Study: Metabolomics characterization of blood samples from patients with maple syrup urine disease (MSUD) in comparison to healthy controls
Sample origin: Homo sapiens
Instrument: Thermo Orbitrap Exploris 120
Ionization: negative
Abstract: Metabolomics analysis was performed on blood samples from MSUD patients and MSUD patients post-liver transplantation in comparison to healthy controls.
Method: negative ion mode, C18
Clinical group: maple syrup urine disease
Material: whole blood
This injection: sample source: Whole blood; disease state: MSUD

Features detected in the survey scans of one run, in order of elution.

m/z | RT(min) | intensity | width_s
327.164 | 2.09 | 7.4e4 | 6
431.317 | 2.09 | 7.3e4 | 2
858.522 | 2.09 | 6.1e4 | 14
455.153 | 2.09 | 5.3e4 | 2
114.936 | 2.09 | 4.8e4 | 4
409.296 | 2.09 | 4.7e4 | 8
397.078 | 2.09 | 2.7e5 | 3
363.235 | 2.09 | 7.9e4 | 5
318.216 | 2.09 | 6.3e4 | 6
473.115 | 2.09 | 5.5e4 | 5
320.231 | 2.10 | 2.1e5 | 6
449.255 | 2.10 | 1.9e5 | 3
309.153 | 2.10 | 1.7e5 | 6
762.585 | 2.10 | 1.1e5 | 13
487.158 | 2.10 | 1.1e5 | 4
516.273 | 2.10 | 9.7e4 | 6
608.207 | 2.10 | 8.5e4 | 4
350.126 | 2.10 | 8.2e4 | 3
479.338 | 2.10 | 5.3e4 | 10
246.895 | 2.10 | 4.8e4 | 13
700.529 | 2.10 | 4.6e4 | 3
233.155 | 2.10 | 2.1e5 | 4
339.254 | 2.10 | 1.1e5 | 8
363.254 | 2.10 | 1.1e5 | 7
611.037 | 2.10 | 8.1e4 | 4
167.834 | 2.10 | 5.3e4 | 6
451.307 | 2.10 | 4.9e4 | 5
249.892 | 2.10 | 4.5e4 | 5
285.244 | 2.10 | 1.3e5 | 5
165.837 | 2.10 | 1.2e5 | 9
747.566 | 2.10 | 9.1e4 | 9
429.301 | 2.10 | 7.4e4 | 3
474.113 | 2.10 | 5.9e4 | 6
217.035 | 2.11 | 2.1e5 | 29
385.258 | 2.11 | 5.0e4 | 1
243.197 | 2.11 | 3.1e5 | 3
185.155 | 2.11 | 1.1e5 | 5
479.284 | 2.11 | 6.2e4 | 3
117.021 | 2.11 | 5.2e4 | 14
365.270 | 2.12 | 2.3e5 | 3
339.185 | 2.12 | 7.0e4 | 3
348.275 | 2.12 | 5.4e4 | 2
850.560 | 2.12 | 5.2e4 | 15
346.247 | 2.12 | 4.8e4 | 2
812.544 | 2.12 | 4.7e4 | 7
440.175 | 2.12 | 4.7e4 | 2
667.382 | 2.12 | 4.6e4 | 3
190.859 | 2.12 | 7.4e5 | 5
250.145 | 2.12 | 2.0e5 | 3
218.876 | 2.12 | 1.6e5 | 6
223.170 | 2.12 | 1.6e5 | 2
247.892 | 2.12 | 1.4e5 | 15
163.840 | 2.12 | 1.3e5 | 8
308.223 | 2.12 | 9.0e4 | 3
281.212 | 2.12 | 4.8e4 | 9
341.179 | 2.13 | 7.0e5 | 4
216.880 | 2.13 | 5.0e5 | 13
218.031 | 2.13 | 3.4e5 | 28
171.885 | 2.13 | 3.1e5 | 15
205.014 | 2.13 | 1.8e5 | 30
478.294 | 2.13 | 1.3e5 | 4
77.792 | 2.13 | 7.0e4 | 1
380.160 | 2.13 | 5.9e4 | 4
68.002 | 2.13 | 5.0e4 | 12
322.247 | 2.13 | 4.6e4 | 3
307.228 | 2.13 | 4.5e4 | 6
544.305 | 2.13 | 4.5e4 | 5
219.875 | 2.13 | 3.4e5 | 16
501.173 | 2.13 | 1.9e5 | 4
283.228 | 2.13 | 1.6e5 | 9
144.866 | 2.13 | 1.2e5 | 13
173.882 | 2.13 | 1.1e5 | 11
189.861 | 2.13 | 9.5e4 | 8
645.327 | 2.13 | 9.3e4 | 3
613.033 | 2.13 | 8.9e4 | 2
553.266 | 2.13 | 8.6e4 | 4
461.327 | 2.13 | 7.7e4 | 16
461.159 | 2.13 | 6.9e4 | 4
432.193 | 2.13 | 5.5e4 | 5
324.172 | 2.13 | 5.2e4 | 3
191.858 | 2.13 | 4.5e4 | 6
411.094 | 2.14 | 5.5e5 | 4
221.155 | 2.14 | 3.0e5 | 3
681.398 | 2.14 | 1.4e5 | 4
488.128 | 2.14 | 1.2e5 | 4
374.164 | 2.14 | 8.4e4 | 3
389.270 | 2.14 | 7.5e4 | 6
595.203 | 2.14 | 6.9e4 | 3
699.517 | 2.14 | 6.5e4 | 6
130.947 | 2.14 | 5.0e4 | 2
396.146 | 2.14 | 4.6e5 | 5
279.164 | 2.14 | 3.8e5 | 3
379.156 | 2.14 | 2.6e5 | 6
277.184 | 2.14 | 2.4e5 | 6
622.222 | 2.14 | 2.2e5 | 4
691.178 | 2.14 | 1.5e5 | 3
487.131 | 2.14 | 1.0e5 | 5
481.354 | 2.14 | 8.2e4 | 7
369.127 | 2.14 | 6.1e4 | 4
569.134 | 2.14 | 5.8e4 | 2
285.271 | 2.14 | 5.2e4 | 2
623.164 | 2.14 | 5.0e4 | 3
763.511 | 2.14 | 3.0e5 | 15
341.250 | 2.14 | 2.2e5 | 5
323.169 | 2.14 | 2.0e5 | 6
857.519 | 2.14 | 1.3e5 | 18
465.102 | 2.14 | 9.0e4 | 4
77.792 | 2.14 | 7.4e4 | 2
412.120 | 2.14 | 7.1e4 | 4
409.099 | 2.14 | 5.9e4 | 1
526.247 | 2.14 | 5.3e4 | 3
237.950 | 2.14 | 5.0e4 | 20
623.345 | 2.14 | 4.9e4 | 4
646.330 | 2.14 | 4.6e4 | 1
397.169 | 2.14 | 4.6e4 | 4
89.024 | 2.15 | 5.5e5 | 21
165.041 | 2.15 | 3.3e5 | 3
323.259 | 2.15 | 2.5e5 | 4
421.227 | 2.15 | 1.8e5 | 4
412.097 | 2.15 | 9.9e4 | 4
211.170 | 2.15 | 8.0e4 | 3
679.063 | 2.15 | 7.6e4 | 3
417.193 | 2.15 | 7.2e4 | 4
432.217 | 2.15 | 7.2e4 | 5
435.312 | 2.15 | 5.9e4 | 6
479.155 | 2.15 | 5.1e4 | 4
211.929 | 2.15 | 5.0e4 | 5
198.904 | 2.15 | 1.4e5 | 16
698.513 | 2.15 | 9.9e4 | 18
394.175 | 2.15 | 8.3e4 | 5
457.354 | 2.15 | 6.4e4 | 2
568.268 | 2.15 | 5.6e4 | 2
762.508 | 2.16 | 6.4e5 | 16
623.224 | 2.16 | 7.1e4 | 4
395.130 | 2.16 | 6.9e4 | 4
804.612 | 2.16 | 5.9e4 | 14
619.289 | 2.16 | 2.8e5 | 3
387.273 | 2.16 | 2.3e5 | 3
235.170 | 2.16 | 2.1e5 | 4
386.277 | 2.16 | 1.0e5 | 4
699.497 | 2.16 | 9.2e4 | 21
226.909 | 2.16 | 6.5e4 | 7
381.262 | 2.16 | 6.2e4 | 1
376.226 | 2.16 | 4.6e4 | 8
343.266 | 2.17 | 6.2e5 | 3
347.259 | 2.17 | 2.3e5 | 6
342.270 | 2.17 | 1.5e5 | 4
629.003 | 2.17 | 9.6e4 | 2
240.925 | 2.17 | 9.6e4 | 6
673.481 | 2.17 | 8.9e4 | 13
393.172 | 2.17 | 3.6e5 | 6
321.244 | 2.17 | 2.0e5 | 7
668.457 | 2.17 | 1.4e5 | 11
568.982 | 2.17 | 8.3e4 | 3
498.263 | 2.17 | 6.8e4 | 4
710.477 | 2.17 | 5.5e4 | 7
439.273 | 2.17 | 4.6e4 | 2
670.038 | 2.18 | 2.1e5 | 3
544.268 | 2.18 | 2.0e5 | 4
249.186 | 2.18 | 1.9e5 | 4
399.184 | 2.18 | 1.1e5 | 3
218.877 | 2.18 | 9.1e4 | 3
409.146 | 2.18 | 8.4e4 | 6
475.175 | 2.18 | 8.2e4 | 6
679.024 | 2.18 | 5.4e4 | 2
812.545 | 2.18 | 4.9e4 | 4
89.024 | 2.18 | 5.9e5 | 2
353.200 | 2.18 | 5.6e5 | 3
219.027 | 2.18 | 2.9e5 | 29
636.238 | 2.18 | 1.3e5 | 4
656.023 | 2.18 | 1.2e5 | 3
502.144 | 2.18 | 8.7e4 | 4
705.194 | 2.18 | 8.0e4 | 3
311.181 | 2.18 | 7.8e4 | 3
81.296 | 2.18 | 7.0e4 | 1
429.205 | 2.18 | 6.2e4 | 3
452.286 | 2.18 | 6.1e4 | 5
431.209 | 2.18 | 6.1e4 | 3
597.529 | 2.18 | 5.5e4 | 10
489.191 | 2.18 | 5.4e4 | 2
415.189 | 2.18 | 4.4e4 | 1
407.187 | 2.19 | 3.4e5 | 5
782.498 | 2.19 | 2.4e5 | 10
555.442 | 2.19 | 1.8e5 | 15
437.327 | 2.19 | 1.5e5 | 7
337.184 | 2.19 | 1.4e5 | 6
709.429 | 2.19 | 1.2e5 | 3
695.414 | 2.19 | 1.1e5 | 3
411.165 | 2.19 | 9.4e4 | 4
673.358 | 2.19 | 8.8e4 | 2
501.147 | 2.19 | 8.8e4 | 4
388.180 | 2.19 | 8.5e4 | 4
651.376 | 2.19 | 6.8e4 | 2
884.537 | 2.19 | 5.5e4 | 5
637.360 | 2.19 | 4.9e4 | 2
673.012 | 2.19 | 4.6e4 | 3
425.110 | 2.19 | 3.5e5 | 3
515.189 | 2.19 | 1.6e5 | 3
595.289 | 2.19 | 1.4e5 | 2
183.012 | 2.19 | 1.1e5 | 7
81.296 | 2.19 | 7.9e4 | 3
426.136 | 2.19 | 6.6e4 | 4
479.118 | 2.19 | 5.6e4 | 2
171.030 | 2.19 | 5.4e4 | 12
699.516 | 2.19 | 5.3e4 | 4
311.259 | 2.19 | 9.6e4 | 9
669.297 | 2.19 | 8.7e4 | 3
567.282 | 2.19 | 7.6e4 | 3
659.342 | 2.19 | 7.2e4 | 3
669.459 | 2.19 | 5.8e4 | 8
329.270 | 2.19 | 5.4e4 | 7
241.217 | 2.19 | 5.2e4 | 4
397.227 | 2.20 | 4.0e5 | 2
275.202 | 2.20 | 2.3e5 | 4
804.400 | 2.20 | 1.7e5 | 2
783.501 | 2.20 | 1.3e5 | 8
446.233 | 2.20 | 1.1e5 | 3
423.161 | 2.20 | 7.7e4 | 4
451.343 | 2.20 | 7.2e4 | 9
159.103 | 2.20 | 5.9e4 | 9
173.046 | 2.20 | 5.8e4 | 12
173.118 | 2.20 | 5.4e4 | 8
366.273 | 2.20 | 5.3e4 | 2
475.308 | 2.20 | 4.7e4 | 5
249.150 | 2.20 | 4.5e4 | 2
225.186 | 2.20 | 7.6e5 | 4
410.162 | 2.20 | 5.1e5 | 4
580.339 | 2.20 | 1.7e5 | 2
291.200 | 2.20 | 1.3e5 | 6
483.369 | 2.20 | 1.0e5 | 7
408.191 | 2.20 | 8.8e4 | 4
657.459 | 2.20 | 7.5e4 | 4
457.236 | 2.20 | 6.5e4 | 5
187.134 | 2.20 | 5.7e4 | 2
528.354 | 2.20 | 5.2e4 | 2
160.038 | 2.21 | 2.5e5 | 52
367.285 | 2.21 | 8.3e4 | 5
205.160 | 2.21 | 7.3e4 | 6
68.996 | 2.21 | 5.1e4 | 5
737.496 | 2.21 | 4.7e4 | 10
524.278 | 2.21 | 4.8e5 | 3
441.253 | 2.21 | 1.7e5 | 2
668.171 | 2.21 | 8.2e4 | 3
429.333 | 2.21 | 7.3e4 | 3
355.285 | 2.21 | 6.8e4 | 5
791.123 | 2.21 | 5.7e4 | 3
746.114 | 2.21 | 4.5e4 | 3
632.173 | 2.22 | 3.5e5 | 4
626.346 | 2.22 | 1.3e5 | 3
323.190 | 2.22 | 1.0e5 | 2
682.150 | 2.22 | 6.5e4 | 3
644.193 | 2.22 | 5.9e4 | 2
75.021 | 2.22 | 5.6e4 | 3
404.198 | 2.22 | 4.9e4 | 4
581.343 | 2.22 | 4.6e4 | 3
660.168 | 2.22 | 3.8e5 | 4
672.188 | 2.22 | 2.3e5 | 4
74.910 | 2.22 | 1.7e5 | 4
696.165 | 2.22 | 1.6e5 | 4
677.158 | 2.22 | 1.2e5 | 4
650.139 | 2.22 | 1.1e5 | 4
201.958 | 2.22 | 9.3e4 | 3
371.317 | 2.22 | 9.3e4 | 3
431.193 | 2.22 | 9.1e4 | 10
417.301 | 2.22 | 6.6e4 | 4
507.273 | 2.22 | 6.5e4 | 3
428.338 | 2.22 | 5.5e4 | 5
778.596 | 2.22 | 4.9e4 | 2
700.528 | 2.22 | 4.8e4 | 6
177.038 | 2.22 | 4.5e4 | 3
526.315 | 2.23 | 1.7e5 | 2
325.198 | 2.23 | 1.2e5 | 5
433.328 | 2.23 | 9.5e4 | 2
485.279 | 2.23 | 9.0e4 | 2
430.354 | 2.23 | 8.2e4 | 4
512.300 | 2.23 | 6.5e4 | 3
825.548 | 2.23 | 5.3e4 | 9
529.305 | 2.23 | 5.2e4 | 2
838.560 | 2.23 | 4.9e5 | 16
118.036 | 2.23 | 1.0e5 | 24
816.576 | 2.23 | 5.2e4 | 11
404.105 | 2.23 | 5.1e4 | 5
89.024 | 2.23 | 7.3e5 | 4
403.195 | 2.23 | 1.8e5 | 4
433.236 | 2.23 | 7.1e4 | 5
424.247 | 2.23 | 6.4e4 | 2
602.347 | 2.24 | 7.0e5 | 3
588.331 | 2.24 | 2.6e5 | 2
367.216 | 2.24 | 7.8e4 | 2
697.168 | 2.24 | 7.5e4 | 5
406.246 | 2.24 | 6.1e4 | 3
489.215 | 2.24 | 5.4e4 | 4
361.258 | 2.24 | 5.1e4 | 5
552.331 | 2.24 | 3.0e5 | 4
424.178 | 2.24 | 2.3e5 | 4
325.275 | 2.24 | 1.8e5 | 6
407.242 | 2.24 | 1.3e5 | 2
528.273 | 2.24 | 1.3e5 | 4
538.315 | 2.24 | 1.1e5 | 3
556.445 | 2.24 | 8.6e4 | 15
529.205 | 2.24 | 7.0e4 | 2
359.242 | 2.24 | 5.1e4 | 3
726.544 | 2.24 | 4.5e4 | 4
279.233 | 2.25 | 4.6e5 | 4
251.202 | 2.25 | 3.5e5 | 4
213.186 | 2.25 | 2.1e5 | 5
452.278 | 2.25 | 1.8e5 | 3
223.028 | 2.25 | 1.7e5 | 4
315.235 | 2.25 | 1.2e5 | 3
883.534 | 2.25 | 9.4e4 | 19
361.187 | 2.25 | 7.8e4 | 2
582.282 | 2.25 | 6.6e4 | 2
671.475 | 2.25 | 6.5e4 | 2
385.238 | 2.25 | 6.5e4 | 2
239.060 | 2.25 | 3.0e5 | 4
599.501 | 2.25 | 1.5e5 | 13
439.125 | 2.25 | 1.0e5 | 4
367.231 | 2.25 | 9.8e4 | 5
165.038 | 2.25 | 8.1e4 | 40
437.274 | 2.25 | 8.1e4 | 14
485.385 | 2.25 | 7.8e4 | 6
422.328 | 2.25 | 6.0e4 | 2
215.129 | 2.25 | 4.8e4 | 4
240.059 | 2.25 | 4.7e4 | 3
445.225 | 2.25 | 4.5e4 | 2
526.294 | 2.26 | 2.9e5 | 6
299.202 | 2.26 | 2.9e5 | 2
438.270 | 2.26 | 2.7e5 | 14
482.349 | 2.26 | 2.7e5 | 3
564.345 | 2.26 | 2.6e5 | 3
421.203 | 2.26 | 1.7e5 | 5
450.263 | 2.26 | 1.1e5 | 4
468.333 | 2.26 | 1.0e5 | 3
343.995 | 2.26 | 9.7e4 | 15
199.134 | 2.26 | 8.5e4 | 4
535.400 | 2.26 | 8.3e4 | 10
377.252 | 2.26 | 8.1e4 | 2
507.370 | 2.26 | 8.0e4 | 10
570.342 | 2.26 | 7.8e4 | 1
431.316 | 2.26 | 6.0e4 | 6
264.161 | 2.26 | 5.6e4 | 4
158.012 | 2.26 | 4.6e4 | 11
473.283 | 2.26 | 3.6e5 | 3
307.195 | 2.26 | 1.6e5 | 3
489.359 | 2.26 | 1.5e5 | 4
824.545 | 2.26 | 1.1e5 | 12
252.205 | 2.26 | 6.4e4 | 2
777.553 | 2.26 | 5.5e4 | 3
115.040 | 2.26 | 5.2e4 | 18
628.362 | 2.26 | 4.8e4 | 3
528.354 | 2.26 | 4.6e4 | 5
802.597 | 2.27 | 1.2e5 | 13
395.266 | 2.27 | 6.6e4 | 8
393.302 | 2.27 | 6.4e4 | 5
582.511 | 2.27 | 6.1e4 | 11
571.289 | 2.27 | 3.8e5 | 3
337.206 | 2.27 | 2.9e5 | 3
581.321 | 2.27 | 1.5e5 | 4
478.294 | 2.27 | 9.8e4 | 3
82.028 | 2.27 | 6.9e4 | 26
807.503 | 2.27 | 6.7e4 | 9
641.091 | 2.27 | 5.1e4 | 3
187.098 | 2.28 | 2.6e5 | 5
765.248 | 2.28 | 1.3e5 | 3
267.233 | 2.28 | 9.4e4 | 5
369.301 | 2.28 | 8.8e4 | 9
75.700 | 2.28 | 7.3e4 | 3
554.302 | 2.28 | 7.0e4 | 3
392.292 | 2.28 | 6.2e5 | 38
77.257 | 2.28 | 2.9e5 | 2
671.268 | 2.28 | 1.6e5 | 3
596.526 | 2.28 | 1.3e5 | 15
77.588 | 2.28 | 1.0e5 | 3
509.385 | 2.28 | 9.2e4 | 11
85.250 | 2.28 | 9.0e4 | 3
77.369 | 2.28 | 8.7e4 | 3
379.252 | 2.28 | 8.0e4 | 2
770.248 | 2.28 | 7.1e4 | 3
437.177 | 2.28 | 5.8e4 | 4
913.515 | 2.28 | 5.7e4 | 2
173.082 | 2.28 | 5.3e4 | 5
961.481 | 2.28 | 5.1e4 | 1
171.103 | 2.28 | 6.0e5 | 4
433.257 | 2.28 | 2.9e5 | 3
597.305 | 2.28 | 2.1e5 | 3
432.261 | 2.28 | 1.5e5 | 4
157.123 | 2.28 | 1.5e5 | 5
204.018 | 2.28 | 1.3e5 | 17
239.202 | 2.28 | 1.3e5 | 6
283.243 | 2.28 | 1.0e5 | 2
660.350 | 2.28 | 9.0e4 | 3
646.334 | 2.28 | 7.0e4 | 4
553.411 | 2.28 | 5.1e4 | 2
359.220 | 2.28 | 4.7e4 | 3
839.564 | 2.29 | 2.6e5 | 13
465.359 | 2.29 | 2.0e5 | 13
383.242 | 2.29 | 1.4e5 | 4
379.245 | 2.29 | 1.2e5 | 6
443.317 | 2.29 | 9.8e4 | 5
453.359 | 2.29 | 6.5e4 | 10
